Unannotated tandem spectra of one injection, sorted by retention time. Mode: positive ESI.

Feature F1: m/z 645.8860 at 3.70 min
89.0605;0.70
102.0675;0.20
103.0419;0.12
124.0790;0.15
133.0871;1.00
144.0788;0.27
177.1125;0.39
397.2431;0.17
634.8935;0.16
635.9017;0.15
637.3705;0.14
643.4076;0.18
643.9142;0.24
645.8881;0.84

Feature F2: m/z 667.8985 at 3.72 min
89.0605;0.42
133.0858;0.53
155.0986;0.07
166.0907;0.10
177.1129;0.30
188.1055;0.09
265.1666;0.14
656.9183;0.14
657.4081;0.17
659.3875;0.41
659.8925;0.11
665.4161;0.22
665.9169;0.31
667.8972;1.00

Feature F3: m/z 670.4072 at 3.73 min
89.0597;0.60
133.0850;0.58
146.0937;0.12
175.0964;0.15
177.1125;0.50
199.1245;0.24
221.1432;0.31
254.1419;0.18
265.1674;0.15
659.3973;0.31
659.8823;0.18
667.8988;1.00
668.4069;0.48
668.8952;0.18

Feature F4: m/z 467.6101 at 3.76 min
89.0599;0.77
124.0796;0.24
131.0662;0.19
133.0868;1.00
144.0769;0.20
155.0948;0.41
166.0948;0.26
177.1124;0.29
188.1050;0.43
215.1279;0.69
221.1339;0.42
232.1280;0.21
253.1335;0.14
435.2603;0.20

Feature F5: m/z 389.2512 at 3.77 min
129.1000;0.03
133.0887;0.03
135.1192;0.02
162.1007;0.02
179.1061;0.02
233.1902;0.02
265.1691;0.02
274.2198;0.02
315.2343;0.04
340.8537;0.03
369.0080;0.02
372.8115;0.02
387.2354;0.14
389.2514;1.00

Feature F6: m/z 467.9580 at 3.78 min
80.0577;0.35
89.0591;0.65
111.0749;0.18
124.0844;0.20
133.0841;0.71
144.0753;0.23
166.0860;0.24
168.1076;0.27
177.1102;1.00
215.1277;0.39
221.1405;0.25
231.1715;0.18
435.2672;0.33
453.2597;0.17

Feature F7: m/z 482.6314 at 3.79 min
80.0561;0.20
89.0590;0.99
102.0674;0.29
124.0825;0.22
133.0856;1.00
144.0786;0.35
166.0896;0.22
175.0960;0.17
177.1136;0.91
188.1024;0.21
199.1256;0.21
215.1237;0.30
221.1326;0.29
254.1429;0.21

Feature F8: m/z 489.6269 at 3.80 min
78.0413;0.13
80.0547;0.22
87.0425;0.17
89.0595;1.00
133.0868;0.53
146.0951;0.27
164.1108;0.19
177.1128;0.46
179.1305;0.15
188.1067;0.19
210.1142;0.16
221.1394;0.28
319.1315;0.14
413.2004;0.18

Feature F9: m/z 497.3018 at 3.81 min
80.0541;0.29
89.0595;1.00
90.0630;0.17
102.0685;0.35
133.0872;1.00
144.0793;0.27
166.0919;0.25
177.1126;0.66
210.1175;0.23
215.1302;0.63
221.1439;0.25
232.1331;0.16
243.1562;0.18
259.1607;0.19

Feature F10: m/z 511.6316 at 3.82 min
89.0596;0.49
124.0803;0.13
133.0851;0.43
144.0765;0.23
155.0983;0.23
166.0915;0.31
177.1127;0.52
188.1031;0.09
215.1276;1.00
221.1420;0.11
232.1249;0.11
283.1788;0.10
479.2810;0.13
497.3027;0.16

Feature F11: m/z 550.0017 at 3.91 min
87.0416;0.13
89.0595;0.88
102.0664;0.15
124.0808;0.12
133.0856;1.00
146.0949;0.14
155.0981;0.18
166.0905;0.19
177.1128;0.75
188.1035;0.22
210.1152;0.26
221.1396;0.35
265.1678;0.14
547.2522;0.16

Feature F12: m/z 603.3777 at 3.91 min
87.0427;0.10
89.0579;0.18
133.0854;0.21
134.0882;0.07
215.1282;1.00
216.1333;0.24
241.1392;0.06
259.1507;0.18
303.1778;0.35
347.2058;0.07
348.2159;0.08
567.3414;0.18
585.3457;0.19
603.3747;0.18

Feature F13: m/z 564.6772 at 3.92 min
80.0557;0.24
89.0607;1.00
107.0709;0.17
124.0814;0.50
133.0854;0.75
166.0911;0.18
168.1067;0.33
177.1124;0.49
190.1224;0.18
199.1264;0.58
210.1179;0.23
221.1365;0.18
243.1487;0.22
265.1677;0.19

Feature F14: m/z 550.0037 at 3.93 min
89.0590;1.00
102.0687;0.32
103.0403;0.12
124.0817;0.17
133.0884;0.64
155.1029;0.28
177.1119;0.61
178.1133;0.18
194.1377;0.13
210.1305;0.14
221.1402;0.35
221.9571;0.15
243.1512;0.13
254.1453;0.12

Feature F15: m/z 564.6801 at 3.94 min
80.0547;0.41
89.0602;0.53
102.0674;0.57
124.0785;0.49
133.0855;1.00
155.0995;0.59
166.0915;0.29
168.1096;0.20
177.1142;1.00
190.1192;0.19
199.1230;0.25
221.1400;0.19
243.1596;0.21
265.1678;0.27

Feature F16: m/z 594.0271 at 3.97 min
89.0609;0.59
113.0629;0.13
124.0827;0.29
131.0676;0.14
133.0846;1.00
134.0883;0.18
155.0985;0.38
168.1061;0.16
177.1125;0.68
199.1266;0.28
221.1460;0.17
283.1718;0.15
309.1871;0.17
386.2253;0.17

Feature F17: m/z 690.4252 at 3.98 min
89.0604;0.11
125.0611;0.10
125.0970;0.21
192.0244;0.11
215.1273;0.94
216.1328;0.17
241.1369;0.17
259.1572;0.26
260.1415;0.10
285.1699;0.09
303.1767;0.09
673.4042;0.11
674.4033;0.10
690.4326;1.00

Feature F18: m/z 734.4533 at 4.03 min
89.0611;0.22
133.0824;0.17
151.1087;0.09
197.1154;0.15
215.1275;0.78
216.1321;0.18
241.1451;0.08
242.0946;0.08
259.1533;0.35
303.1801;0.09
347.2079;0.11
700.4062;0.08
717.4187;0.10
734.4460;1.00

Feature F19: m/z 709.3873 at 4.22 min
89.0577;1.00
107.0887;0.65
118.0727;0.68
143.0864;0.80
178.9617;0.78
251.0867;0.97
375.2111;0.72
383.1249;0.65
397.2356;0.65
465.1005;0.85
485.9975;0.70
497.3284;0.70
514.0603;0.68
696.0368;0.70

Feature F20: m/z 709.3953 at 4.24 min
89.0588;0.17
148.1172;0.14
177.1105;0.14
317.1441;0.09
365.8934;0.18
411.0841;0.10
481.4199;0.09
587.8618;0.09
609.3062;0.10
649.2269;0.09
661.0159;0.09
705.9170;0.14
706.4516;0.19
709.4022;1.00

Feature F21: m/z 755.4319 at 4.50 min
173.0788;0.08
279.1752;0.08
316.6992;0.11
399.1567;0.08
597.1381;0.08
629.3217;0.10
653.0153;0.09
658.3624;0.07
659.7120;0.10
671.4277;0.09
694.9203;0.09
737.2972;0.11
753.3947;0.08
755.4390;1.00

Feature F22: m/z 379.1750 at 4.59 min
95.0853;0.11
149.1024;0.11
177.1328;0.21
207.1374;0.07
225.1910;0.10
258.1378;0.07
262.1499;0.08
285.8113;0.08
301.1594;0.16
319.1484;0.37
321.1686;0.14
327.1032;0.07
361.1331;0.12
379.1779;1.00

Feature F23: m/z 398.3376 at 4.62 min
135.1164;0.04
153.1289;0.05
157.0959;0.04
166.1611;0.05
193.1217;0.03
211.1502;0.03
249.1049;0.04
275.1562;0.03
320.1599;0.04
337.2215;0.03
355.9870;0.03
360.1118;0.03
378.2509;0.05
398.3403;1.00

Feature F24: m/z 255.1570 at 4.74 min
123.1156;0.06
128.1150;0.06
135.1176;0.08
166.1286;0.06
183.0193;0.04
189.9735;0.06
199.1000;0.07
215.0793;0.04
230.9831;0.04
255.1587;1.00

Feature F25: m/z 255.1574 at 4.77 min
96.0905;0.10
116.9805;0.10
118.9218;0.06
143.0602;0.06
177.1214;0.18
195.1324;0.13
210.1304;0.10
239.1432;0.22
240.1178;0.12
255.1552;1.00

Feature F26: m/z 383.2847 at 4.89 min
171.1385;1.00
172.1407;0.11
365.2545;0.11
366.2548;0.02
381.1874;0.04

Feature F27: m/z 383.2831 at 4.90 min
171.1379;1.00
172.1421;0.15
177.1100;0.02
365.2534;0.14
366.2617;0.04
381.1927;0.03

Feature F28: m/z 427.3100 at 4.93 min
89.0587;0.02
133.0864;0.03
171.1379;1.00
172.1407;0.13
409.2779;0.17
410.2826;0.04

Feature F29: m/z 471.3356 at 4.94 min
89.0594;0.04
133.0851;0.02
171.1377;1.00
172.1422;0.13
453.3046;0.16
454.3097;0.04
469.2021;0.03
471.3354;0.04

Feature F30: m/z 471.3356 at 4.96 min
89.0597;0.02
133.0859;0.02
171.1377;1.00
172.1416;0.10
453.3062;0.18
454.3131;0.03
471.3360;0.04

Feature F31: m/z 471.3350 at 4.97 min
133.0842;0.03
171.1379;1.00
172.1417;0.11
453.3081;0.17
454.3085;0.04
471.3322;0.03

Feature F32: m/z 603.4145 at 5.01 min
89.0598;0.07
133.0847;0.06
171.1379;1.00
172.1415;0.12
177.1128;0.02
585.3846;0.23
586.3890;0.06
603.4141;0.23

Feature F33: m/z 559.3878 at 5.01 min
89.0600;0.02
133.0851;0.05
171.1382;1.00
172.1424;0.11
177.1119;0.02
541.3578;0.15
542.3593;0.04
559.3874;0.07

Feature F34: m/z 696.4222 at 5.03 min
171.1396;0.01
551.2986;0.02
693.4860;0.02
696.4221;1.00

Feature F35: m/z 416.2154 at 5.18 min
81.0353;0.02
97.0272;0.02
111.0411;0.02
119.0854;1.00
120.0891;0.02
129.0584;0.03
135.0820;0.15
136.0890;0.04
221.1534;0.05
281.1362;0.03
357.1411;0.03
391.1457;0.04
409.1592;0.04
416.2143;0.04

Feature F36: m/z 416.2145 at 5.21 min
117.0681;0.03
119.0851;1.00
120.0910;0.09
129.0551;0.03
135.0793;0.17
147.0638;0.02
239.1689;0.03
258.9936;0.03
341.1916;0.02
357.1472;0.04
373.9125;0.02
391.1478;0.02
409.1591;0.02
416.2192;0.05

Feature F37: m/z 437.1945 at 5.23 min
83.0128;0.06
123.0839;0.06
152.1167;0.07
214.1987;0.06
233.0761;0.07
241.9825;0.07
274.9669;0.07
281.0149;0.06
357.1445;0.09
405.1535;0.07
406.1627;0.06
407.1168;0.11
431.1316;0.11
437.1962;1.00

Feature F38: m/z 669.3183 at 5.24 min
343.1402;0.09
357.1475;1.00
358.1498;0.16
359.1388;0.10
371.1715;0.07
388.1625;0.06
509.1985;0.07
549.2994;0.06
550.2992;0.07
571.3476;0.13
572.3601;0.06
616.3592;0.08
667.2944;0.07
669.3112;0.11

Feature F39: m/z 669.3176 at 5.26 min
89.0583;0.09
133.0904;0.12
227.1425;0.08
303.1808;0.09
357.1454;1.00
358.1506;0.19
375.1649;0.11
434.1278;0.08
438.2041;0.08
605.3622;0.10
609.2915;0.09
610.3411;0.09
621.9180;0.08
669.3105;0.22

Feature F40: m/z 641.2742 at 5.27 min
199.1460;0.29
217.1474;0.10
233.0796;0.12
260.1808;0.14
343.1309;0.11
519.2574;0.17
520.2632;0.10
521.2281;0.09
522.2267;0.14
581.2632;0.18
601.3443;0.09
638.2933;0.21
639.2990;0.58
641.2794;1.00

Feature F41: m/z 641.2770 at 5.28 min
169.0897;0.09
199.1524;0.22
259.1659;0.19
343.1421;0.09
401.1908;0.09
459.2371;0.17
521.2358;0.18
522.2418;0.11
581.2646;0.27
582.2601;0.10
636.0273;0.08
639.2954;0.53
639.3453;0.18
641.2812;1.00

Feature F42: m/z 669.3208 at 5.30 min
279.1248;0.06
343.1234;0.07
345.0707;0.08
355.1802;0.05
357.1086;0.09
357.1484;1.00
358.1458;0.13
359.1552;0.06
375.1618;0.08
556.0123;0.05
571.3507;0.11
611.2307;0.06
629.3583;0.09
667.3239;0.06

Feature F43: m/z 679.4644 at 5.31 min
121.1021;0.02
264.1578;0.02
335.1753;0.03
336.1744;0.02
348.2233;0.02
357.1478;0.03
481.2815;0.03
516.2531;0.02
557.2885;0.03
615.9126;0.02
668.1429;0.03
676.0134;0.03
677.4079;0.04
679.4630;1.00

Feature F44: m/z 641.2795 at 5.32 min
185.1534;0.17
197.1361;0.08
199.1467;0.12
259.1718;0.20
323.2532;0.09
330.2150;0.08
459.2328;0.14
461.2108;0.12
521.2364;0.16
579.2829;0.10
581.2499;0.27
582.2592;0.11
639.2976;0.94
641.2808;1.00

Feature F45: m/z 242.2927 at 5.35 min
121.1022;0.30
123.1146;1.00
135.1156;0.40
176.9549;0.60
189.1577;0.37
202.0856;0.60
203.0834;0.53
225.0067;0.46
225.1429;0.47

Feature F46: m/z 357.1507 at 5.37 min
92.0553;0.07
95.0865;0.11
119.0833;0.14
185.1342;0.07
187.1173;0.07
192.9799;0.06
226.0765;0.07
257.1325;0.06
263.2321;0.05
315.1792;0.07
328.2615;0.05
334.1866;0.06
355.2498;0.06
357.1477;1.00

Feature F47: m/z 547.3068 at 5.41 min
118.0932;0.06
133.0826;0.05
173.1326;0.09
183.0680;0.05
207.1180;0.06
248.1895;0.06
307.2015;0.06
315.1472;0.05
358.1798;0.06
431.2170;0.06
443.2589;0.06
545.2786;0.06
545.3273;0.07
547.3120;1.00

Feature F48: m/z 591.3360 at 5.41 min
89.0568;0.06
192.1044;0.05
200.1465;0.06
215.1071;0.06
227.0107;0.06
320.0725;0.06
331.8778;0.05
351.2198;0.09
455.2784;0.06
499.2152;0.05
535.2504;0.12
589.3289;0.09
589.4062;0.06
591.3325;1.00

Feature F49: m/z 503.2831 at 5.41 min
141.1664;0.05
172.1406;0.04
247.1635;0.05
258.9612;0.05
309.2138;0.05
318.1659;0.04
426.7368;0.05
435.1490;0.11
436.1445;0.05
440.1631;0.05
458.1608;0.06
491.7268;0.04
498.3726;0.05
503.2831;1.00

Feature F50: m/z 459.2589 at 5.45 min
171.1355;0.04
174.0273;0.04
176.0973;0.05
183.1468;0.04
184.9968;0.03
270.1610;0.05
280.2638;0.03
281.2345;0.07
333.1175;0.03
363.2941;0.04
413.2188;0.04
440.1616;0.07
440.3096;0.04
459.2569;1.00

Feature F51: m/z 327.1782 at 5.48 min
91.0558;0.08
132.0885;0.09
149.1346;0.10
185.0275;0.14
189.1666;0.07
195.1188;0.09
213.1486;0.09
215.0860;0.13
268.2113;0.08
295.2184;0.08
309.2667;0.11
310.3071;0.08
325.2042;0.09
327.1791;1.00

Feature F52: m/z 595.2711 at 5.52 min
169.0808;0.10
171.0112;0.10
186.1409;0.14
198.0706;0.09
232.1250;0.13
243.1065;0.11
323.1438;0.10
355.1984;0.20
475.2282;0.19
476.2427;0.11
477.2411;0.17
535.2536;0.47
593.2777;0.10
595.2769;1.00

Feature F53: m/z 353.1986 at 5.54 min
123.0408;0.08
137.0598;0.10
229.0741;0.13
235.1907;0.09
268.7094;0.13
291.1873;0.10
293.0790;0.11
293.1717;0.38
293.2005;0.12
313.1801;0.31
331.1961;0.22
342.1513;0.09
351.1843;0.08
353.1938;1.00

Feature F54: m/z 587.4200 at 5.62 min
89.0596;0.05
133.0861;0.04
177.1122;0.03
199.1695;1.00
200.1734;0.13
569.3884;0.21
570.3972;0.07
587.4171;0.16

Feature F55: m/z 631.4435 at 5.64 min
89.0595;0.06
133.0854;0.07
177.1117;0.02
199.1694;1.00
200.1732;0.12
613.4159;0.12
614.4238;0.03
631.4451;0.16

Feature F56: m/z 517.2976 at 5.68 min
131.0870;0.03
184.0694;0.03
199.1656;0.05
293.2290;0.02
363.1659;0.04
375.6562;0.02
434.3137;0.02
441.2733;0.02
454.1694;0.04
458.3154;0.02
466.3112;0.02
472.1835;0.05
473.2744;0.02
517.2972;1.00

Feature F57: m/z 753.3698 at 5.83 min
155.0837;0.16
173.1246;0.13
185.1323;0.12
313.2263;0.13
337.2545;0.14
373.2314;0.12
513.2653;0.18
633.3188;0.24
635.3056;0.15
693.3318;0.29
695.3257;0.24
751.3945;0.18
751.4993;0.14
753.3712;1.00

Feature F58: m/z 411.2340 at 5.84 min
135.1213;0.10
155.1000;0.09
175.1246;0.08
194.1360;0.10
251.1200;0.08
272.0104;0.10
291.1915;0.15
350.2478;0.09
351.2206;0.10
371.1651;0.22
372.1809;0.18
373.1654;0.08
409.2173;0.36
411.2367;1.00

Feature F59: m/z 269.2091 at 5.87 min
86.0553;0.06
109.1040;0.09
133.0627;0.08
139.0710;0.06
149.1352;0.09
151.1458;0.05
153.1286;0.07
208.9729;0.06
269.2070;1.00

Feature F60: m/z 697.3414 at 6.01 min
133.0877;0.14
169.1029;0.13
177.1077;0.10
187.1415;0.15
338.2522;0.09
455.2746;0.13
517.2590;0.10
575.3151;0.15
577.3032;0.22
635.3445;0.20
636.3411;0.13
637.3258;0.30
695.3622;1.00
697.3469;0.72

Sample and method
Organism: Homo sapiens
Mass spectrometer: maXis
Study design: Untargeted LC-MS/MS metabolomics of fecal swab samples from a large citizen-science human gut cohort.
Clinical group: unhealthy (not otherwise specified)
Material: feces
Extract: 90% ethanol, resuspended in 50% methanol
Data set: AmericanGut3K dataset
Tags: Fecal
Accession: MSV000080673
